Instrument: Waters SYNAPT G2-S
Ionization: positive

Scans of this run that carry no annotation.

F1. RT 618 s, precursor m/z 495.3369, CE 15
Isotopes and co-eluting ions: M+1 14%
107.967=4
122.929=5
158.966=15
166.097=4
185.080=4
216.836=4
222.282=4
303.039=4
318.827=11
334.365=11
339.066=8
346.950=7
356.945=3
363.313=4
397.286=5
402.918=4
409.994=6
415.869=5
418.309=5
439.909=4
443.703=9
495.335=100

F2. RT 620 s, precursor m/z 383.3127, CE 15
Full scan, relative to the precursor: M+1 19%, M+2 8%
123.093=45
213.094=26
217.103=15
291.335=25
299.727=16
303.186=27
315.187=21
343.129=28
343.138=17
353.156=13
365.243=20
369.164=37
383.312=100

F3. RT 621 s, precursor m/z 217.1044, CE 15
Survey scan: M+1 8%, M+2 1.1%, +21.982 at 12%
104.051=59
107.977=57
108.065=68
116.059=51
120.082=77
123.866=89
123.949=64
131.936=96
132.883=89
143.078=87
147.828=64
151.144=50
170.068=74
170.897=51
176.080=100
176.116=77
183.804=57
187.096=64
198.082=77
203.122=62
203.986=53
205.064=62

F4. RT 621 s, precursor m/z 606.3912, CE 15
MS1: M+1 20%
128.956=6
177.014=6
200.863=14
252.878=16
264.811=6
266.857=8
268.853=10
286.085=9
362.202=7
400.983=15
401.063=8
428.206=6
478.201=7
495.548=8
506.126=8
514.129=7
514.910=6
519.236=9
572.295=6
583.256=15
598.595=7
606.393=100

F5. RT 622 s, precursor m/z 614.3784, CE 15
118.970=44
122.922=83
140.070=44
200.867=39
208.032=66
227.162=58
252.945=49
284.821=37
291.892=34
295.052=41
307.054=42
312.298=47
314.694=37
363.177=49
406.786=37
433.346=42
434.816=59
436.763=53
471.815=63
574.669=47
576.667=56
614.372=100

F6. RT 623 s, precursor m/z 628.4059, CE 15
135.004=55
164.926=48
176.838=52
200.861=67
207.031=55
270.975=100
275.863=48
311.115=73
343.131=58
354.869=61
355.072=52
359.103=48
369.347=79
376.760=70
408.700=61
470.842=100
494.826=55
503.293=58
531.383=88
543.212=85
544.119=70
615.321=97

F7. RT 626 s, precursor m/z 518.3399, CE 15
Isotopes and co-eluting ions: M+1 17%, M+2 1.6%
180.894=17
186.913=10
200.867=13
222.202=10
231.175=11
232.892=15
244.845=18
256.835=14
257.059=11
282.691=20
308.038=11
314.888=15
315.008=10
325.981=12
338.847=11
339.899=14
344.323=13
348.013=14
405.878=14
413.466=12
514.365=12
518.343=100

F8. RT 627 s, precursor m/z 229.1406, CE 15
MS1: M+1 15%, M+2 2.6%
104.059=45
106.052=59
142.946=47
149.081=100
170.098=81
174.128=32
175.051=42
175.123=53
188.142=32
190.105=68
191.140=40
195.133=32
200.099=68
211.069=51
212.237=72

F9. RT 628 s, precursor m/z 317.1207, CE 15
115.016=84
163.120=100
174.184=66
207.087=45
286.116=32
317.118=45

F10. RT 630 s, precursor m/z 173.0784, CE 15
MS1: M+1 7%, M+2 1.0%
102.037=46
103.056=100
105.070=67
107.051=50
117.072=61
118.067=42
132.082=58
133.077=58
145.072=42
158.098=75
159.037=56

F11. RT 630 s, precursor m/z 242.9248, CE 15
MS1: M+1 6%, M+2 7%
132.071=32
143.079=38
146.192=55
160.100=45
174.101=35
175.095=34
177.143=47
186.102=72
187.121=47
199.089=40
200.826=45
213.124=100
213.170=81
227.277=57

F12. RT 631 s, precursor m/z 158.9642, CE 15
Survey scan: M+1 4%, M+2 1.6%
103.053=64
123.077=87
143.072=100
145.075=38
147.062=27
147.068=51
147.820=38
155.080=38
157.088=41

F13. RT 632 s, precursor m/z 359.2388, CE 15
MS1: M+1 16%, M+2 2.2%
135.964=8
162.091=8
177.034=9
178.912=7
187.880=8
218.968=9
227.074=8
243.785=8
248.924=16
271.151=10
279.253=7
288.279=19
296.992=7
313.195=18
323.662=11
328.051=10
329.722=7
333.992=8
338.697=9
338.965=8
343.981=8
359.239=100

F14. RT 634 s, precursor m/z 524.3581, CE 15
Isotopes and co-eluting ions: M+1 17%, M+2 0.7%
128.952=13
182.893=6
184.886=43
184.893=58
200.864=13
203.858=6
252.879=7
252.968=6
271.151=8
283.268=11
321.868=9
327.197=6
360.276=9
410.949=7
524.360=100

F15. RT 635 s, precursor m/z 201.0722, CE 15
120.025=39
126.903=31
130.064=39
134.097=21
144.080=18
160.075=59
160.100=29
161.105=26
162.105=35
163.139=35
166.073=21
170.100=100

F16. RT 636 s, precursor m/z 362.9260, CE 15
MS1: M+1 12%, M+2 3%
119.085=58
149.078=67
149.944=36
159.121=67
165.068=44
184.889=62
196.098=40
207.117=80
229.004=80
263.103=100
279.117=49
303.232=36
321.191=44

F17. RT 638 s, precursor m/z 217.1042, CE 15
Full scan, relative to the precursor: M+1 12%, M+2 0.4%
110.066=44
118.050=41
125.090=71
133.842=68
135.084=61
146.098=100
155.957=61
158.061=63
158.098=51
159.997=46
163.111=51
163.133=51
173.948=46
174.104=54
176.097=46
177.064=54
178.100=68
178.134=56
199.136=71
200.772=93
210.866=83
217.103=59

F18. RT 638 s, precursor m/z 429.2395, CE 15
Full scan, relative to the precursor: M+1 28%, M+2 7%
158.965=100
166.007=20
194.962=18
281.174=16
282.282=54
283.264=19
296.856=21
308.965=16
311.294=21
312.301=26
384.252=20
387.334=28
388.225=17
390.169=38
399.059=18
412.325=16
423.695=36
429.235=16

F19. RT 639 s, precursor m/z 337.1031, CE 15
109.101=91
121.090=44
135.003=49
200.860=35
201.049=40
202.888=65
256.843=37
266.165=56
279.086=56
308.061=44
314.929=37
322.175=100

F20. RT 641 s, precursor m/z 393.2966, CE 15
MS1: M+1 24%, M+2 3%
101.953=10
154.968=7
158.957=7
174.920=7
186.042=7
200.863=8
231.756=9
240.949=10
250.228=10
250.818=13
266.251=8
299.296=8
306.166=9
306.284=12
331.151=11
345.308=9
370.229=8
370.788=7
387.300=11
387.459=9
388.404=7
393.298=100

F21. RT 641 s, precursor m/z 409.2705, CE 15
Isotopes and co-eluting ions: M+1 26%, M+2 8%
144.925=34
166.907=47
173.991=31
186.181=35
204.253=66
216.862=45
217.836=53
231.075=35
269.811=53
286.828=32
301.137=34
301.275=29
303.884=56
308.203=39
313.346=42
334.162=42
335.182=60
347.002=53
354.212=100
378.928=35
383.254=56
386.732=44

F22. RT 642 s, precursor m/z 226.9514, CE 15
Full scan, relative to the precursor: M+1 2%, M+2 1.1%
115.053=48
119.074=38
134.095=40
142.087=52
149.082=88
149.124=33
152.065=100
155.067=62
196.113=36
197.124=57
200.130=40
210.132=38

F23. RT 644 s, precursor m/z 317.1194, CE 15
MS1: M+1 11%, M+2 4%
107.072=26
121.075=47
165.981=54
171.092=21
175.010=35
184.890=26
184.977=31
218.142=49
255.095=57
266.707=26
288.124=25
317.119=100

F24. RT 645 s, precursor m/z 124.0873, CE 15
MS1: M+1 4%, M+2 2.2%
103.006=33
106.085=39
108.053=34
108.067=29
114.884=26
124.085=100

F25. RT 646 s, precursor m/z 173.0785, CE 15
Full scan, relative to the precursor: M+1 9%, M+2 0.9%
105.071=47
112.872=47
114.033=47
118.040=93
130.064=75
133.072=65
136.101=53
136.873=52
144.076=52
146.093=74
146.946=100
158.098=47

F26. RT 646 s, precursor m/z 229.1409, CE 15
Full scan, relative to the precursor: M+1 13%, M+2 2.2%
107.072=41
119.075=30
121.077=50
121.082=54
133.065=24
133.999=34
135.091=21
143.072=44
148.089=21
149.104=44
150.096=35
169.078=21
170.086=50
185.105=24
190.110=29
195.116=44
200.105=52
201.127=42
229.143=100

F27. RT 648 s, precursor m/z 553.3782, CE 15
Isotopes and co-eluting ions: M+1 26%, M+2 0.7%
106.949=8
158.968=11
184.893=7
216.836=10
233.804=7
244.203=15
265.025=12
283.266=10
290.115=7
314.318=8
333.737=7
343.070=10
379.286=8
415.257=10
419.916=8
427.207=10
483.247=22
505.328=22
514.139=10
538.440=11
546.733=8
553.378=100

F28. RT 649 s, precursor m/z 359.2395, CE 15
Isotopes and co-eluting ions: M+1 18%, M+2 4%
103.089=7
120.153=8
124.013=7
124.870=6
130.993=7
137.988=6
171.043=10
182.071=7
202.229=8
212.179=11
242.157=7
255.009=9
295.277=7
302.023=7
321.857=9
325.349=6
329.206=9
330.851=7
344.954=23
350.435=6
356.667=12
359.240=100

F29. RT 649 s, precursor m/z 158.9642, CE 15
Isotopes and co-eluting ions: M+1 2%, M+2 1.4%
100.023=52
105.046=82
112.025=55
115.058=69
119.059=52
120.082=68
128.066=100
130.063=48
131.842=54
134.098=97
136.088=66
138.095=79
144.045=62
156.148=97

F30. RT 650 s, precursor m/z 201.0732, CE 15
119.074=94
120.064=34
129.071=36
144.081=36
148.115=38
149.108=41
160.091=75
163.096=46
173.104=100
173.110=75
174.103=82
185.111=34
188.116=75

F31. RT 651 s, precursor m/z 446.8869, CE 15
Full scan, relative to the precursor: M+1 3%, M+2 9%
107.969=82
144.079=68
158.965=58
184.889=50
226.957=68
242.928=55
272.130=45
275.058=71
282.277=100
358.019=47
388.800=37
407.112=45

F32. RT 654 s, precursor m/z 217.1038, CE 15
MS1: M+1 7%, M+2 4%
107.057=71
108.067=82
121.043=34
123.094=65
127.164=48
133.079=47
133.928=35
138.870=35
142.069=50
150.076=44
155.869=52
158.098=42
161.085=44
162.089=38
169.031=40
172.002=56
173.004=34
174.900=47
175.086=85
191.168=47
204.964=34
213.009=100

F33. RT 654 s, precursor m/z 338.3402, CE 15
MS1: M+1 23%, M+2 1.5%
100.074=45
111.138=33
114.092=100
136.120=35
139.114=43
140.919=57
156.987=79
177.167=85
183.150=59
189.037=39
202.882=43
206.803=35
227.011=65
228.114=35
256.262=39
279.152=43
291.984=39
301.722=39
303.300=77
314.278=69
316.163=43
321.692=41

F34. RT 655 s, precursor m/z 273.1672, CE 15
136.077=14
139.056=8
140.000=11
145.062=10
148.083=14
188.959=16
190.157=10
201.037=14
201.043=12
216.112=7
273.166=100

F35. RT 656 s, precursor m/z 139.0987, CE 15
112.229=100

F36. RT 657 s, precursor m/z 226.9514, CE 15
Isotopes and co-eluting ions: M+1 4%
100.886=51
116.917=26
121.995=29
130.007=26
134.100=62
141.030=28
152.898=63
161.097=32
167.800=31
172.085=44
175.917=28
176.820=44
187.086=35
189.138=26
191.213=34
199.136=44
200.885=28
202.131=26
210.098=34
214.058=100
214.769=28
222.000=85

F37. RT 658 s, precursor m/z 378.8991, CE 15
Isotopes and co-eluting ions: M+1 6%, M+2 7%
122.926=66
184.892=62
184.958=56
195.099=46
198.976=87
210.110=77
226.836=62
253.839=77
257.167=54
261.107=51
267.948=44
270.162=64
273.697=62
274.751=77
280.091=77
292.135=49
308.180=36
313.211=100
330.906=44
339.155=51
363.255=67
373.420=41

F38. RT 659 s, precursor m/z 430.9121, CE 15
158.965=33
165.117=31
178.081=31
182.966=37
184.893=67
200.955=24
224.023=23
230.820=21
247.011=27
279.024=67
296.977=29
311.287=100
311.296=43
312.299=50
323.112=52
336.166=27
415.142=23
416.150=40

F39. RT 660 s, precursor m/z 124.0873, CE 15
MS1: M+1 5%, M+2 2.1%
102.081=53
117.956=41
120.894=100
124.084=68

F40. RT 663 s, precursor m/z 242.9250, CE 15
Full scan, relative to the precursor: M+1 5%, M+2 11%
105.044=55
132.081=52
145.079=90
212.058=48
219.184=52
229.091=100

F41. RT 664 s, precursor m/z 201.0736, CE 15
102.091=33
112.078=58
117.071=38
122.005=62
135.091=84
142.066=100
161.099=44
166.064=38
175.098=62
187.085=93
187.107=47

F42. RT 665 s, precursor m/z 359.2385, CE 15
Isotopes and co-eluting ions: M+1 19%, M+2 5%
142.901=6
159.034=10
164.939=9
168.207=11
172.872=8
191.180=6
193.231=6
195.812=8
197.115=6
247.764=10
248.171=6
256.231=6
261.758=8
264.854=6
288.823=8
303.799=7
305.932=9
311.677=12
312.129=8
339.308=6
342.077=8
359.241=100

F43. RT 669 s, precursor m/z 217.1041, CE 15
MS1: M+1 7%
119.060=30
124.076=24
129.026=28
137.009=38
142.069=24
143.868=62
144.082=27
150.037=24
155.964=56
159.099=49
162.102=25
164.199=28
169.130=27
172.076=32
177.063=41
179.989=35
188.075=48
189.230=28
194.872=29
197.935=28
215.047=27
217.103=100

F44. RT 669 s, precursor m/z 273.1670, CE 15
107.085=27
118.068=13
119.121=10
121.065=11
142.025=14
144.079=46
147.066=13
154.069=9
161.123=8
164.083=11
170.101=13
174.069=15
176.103=11
179.887=10
196.113=17
214.029=9
216.068=14
232.093=13
257.085=11
264.163=10
273.167=100

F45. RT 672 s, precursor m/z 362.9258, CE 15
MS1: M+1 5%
130.065=96
146.098=83
227.029=100
250.955=65
253.111=78
262.118=65
285.176=87
304.156=74
321.138=78
329.324=61

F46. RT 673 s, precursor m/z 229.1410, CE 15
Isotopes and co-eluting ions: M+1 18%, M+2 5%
102.866=56
102.995=51
105.981=100
106.065=55
110.089=63
120.082=75
131.060=51
132.081=71
145.045=78
157.090=85
174.130=83
174.923=54
175.217=71
178.033=63
184.774=63
189.116=66
192.909=73
194.156=54
201.906=66
202.859=56
221.933=73
225.026=88

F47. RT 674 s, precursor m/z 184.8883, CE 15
128.064=41
133.889=43
157.090=89
172.071=100

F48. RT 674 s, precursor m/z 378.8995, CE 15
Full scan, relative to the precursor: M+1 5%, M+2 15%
117.092=100
125.924=28
195.003=28
200.862=28
205.781=46
216.119=56
241.082=44
276.696=70
338.226=81
375.029=28

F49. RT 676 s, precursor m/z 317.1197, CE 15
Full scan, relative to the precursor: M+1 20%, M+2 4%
148.113=28
184.889=25
217.099=24
228.145=28
250.957=25
258.173=28
266.283=30
271.155=30
277.078=31
277.910=25
279.272=28
291.340=30
302.109=81
317.120=100

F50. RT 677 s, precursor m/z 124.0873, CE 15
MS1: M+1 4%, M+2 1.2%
101.006=32
103.064=81
105.891=26
106.924=38
108.076=100
113.002=33
114.150=34
114.972=32
119.007=30
122.085=28
124.087=75

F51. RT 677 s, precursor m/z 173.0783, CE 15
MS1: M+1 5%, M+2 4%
108.081=31
110.028=33
117.046=35
119.069=35
130.067=41
131.063=43
136.102=31
141.044=67
144.081=51
145.078=38
147.154=47
157.078=47
157.086=39
158.094=100
158.108=29
159.089=65
161.117=33

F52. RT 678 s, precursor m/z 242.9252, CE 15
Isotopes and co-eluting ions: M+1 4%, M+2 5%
102.097=45
105.074=49
120.056=70
121.996=57
124.088=49
133.065=70
144.084=67
147.102=76
158.071=84
160.087=43
172.110=68
175.115=100
181.064=54
185.071=51
187.097=38
203.118=46

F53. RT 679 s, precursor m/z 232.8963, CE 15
107.074=100
107.087=37
119.062=55
120.080=23
132.082=45
136.084=27
144.082=38
146.100=87
150.937=23
163.098=47
164.119=58
174.130=32
190.159=32
193.150=47
194.999=25
195.095=68
197.104=68
216.093=43
216.109=32

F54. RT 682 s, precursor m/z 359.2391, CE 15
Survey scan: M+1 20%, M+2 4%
111.935=8
122.878=9
123.849=8
145.931=14
158.912=14
163.819=10
168.878=11
182.858=9
191.201=8
203.203=9
205.148=8
233.078=15
248.299=10
277.139=11
283.088=9
290.045=9
299.767=14
317.022=18
318.096=9
346.996=12
351.050=11
359.239=100

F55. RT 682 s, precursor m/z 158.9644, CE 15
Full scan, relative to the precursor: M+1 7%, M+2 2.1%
115.052=37
116.046=35
117.057=36
135.090=67
143.085=100
144.067=42
157.085=63

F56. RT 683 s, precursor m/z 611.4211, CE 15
134.999=8
199.176=11
207.031=8
208.865=10
257.917=10
257.978=8
266.998=17
271.227=9
281.047=11
342.397=9
356.071=18
357.071=16
400.949=8
445.795=10
460.078=9
569.961=26
577.041=11
580.769=9
595.169=9
604.760=12
611.414=57
611.423=100

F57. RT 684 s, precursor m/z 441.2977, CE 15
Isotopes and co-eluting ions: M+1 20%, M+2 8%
112.893=18
112.898=78
149.131=75
170.083=35
172.924=53
237.038=82
247.935=53
273.048=63
311.088=71
311.292=31
359.139=43
359.239=29
364.360=37
373.070=51
375.327=27
441.299=100

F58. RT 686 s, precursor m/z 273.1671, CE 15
121.073=8
127.099=16
158.090=15
171.099=9
174.092=20
177.142=19
182.076=11
199.126=12
200.089=7
204.140=7
243.301=9
273.166=100

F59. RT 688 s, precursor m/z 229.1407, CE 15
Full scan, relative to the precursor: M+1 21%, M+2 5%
105.978=64
115.885=51
117.057=45
124.088=44
126.945=45
146.059=84
148.086=78
148.845=53
150.077=51
151.117=49
153.151=51
156.090=100
159.084=56
162.822=44
164.093=53
167.868=53
174.130=45
191.132=51
200.165=65
203.141=64
208.979=51
229.145=75

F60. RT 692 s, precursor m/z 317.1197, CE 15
104.995=68
132.079=48
178.086=97
184.890=61
187.112=52
239.148=97
274.182=94
317.122=100

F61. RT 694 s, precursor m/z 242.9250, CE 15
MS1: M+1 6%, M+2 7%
105.045=39
114.089=93
117.071=68
124.089=100
133.052=59
133.103=39
134.070=55
135.092=54
147.096=66
148.086=36
159.067=43
162.091=68
172.085=59
186.101=34
186.125=43
186.969=34
200.103=73
212.119=66

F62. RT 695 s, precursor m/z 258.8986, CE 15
106.949=32
118.075=66
127.058=60
130.066=53
131.073=49
132.086=43
144.038=100
156.082=51
160.089=87
172.092=32
174.104=45
181.088=40
188.056=49
188.143=32
196.082=43
203.050=40
203.129=32
218.101=55
218.115=36
223.143=38
239.042=49

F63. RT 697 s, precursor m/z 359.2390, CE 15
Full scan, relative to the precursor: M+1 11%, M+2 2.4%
147.088=8
162.992=7
163.019=6
164.206=16
183.895=6
191.084=8
246.198=7
253.041=8
253.775=9
268.300=7
271.160=8
280.182=7
283.035=15
284.060=9
305.796=8
308.047=6
322.151=8
326.970=6
341.153=8
342.169=7
356.154=9
359.241=100
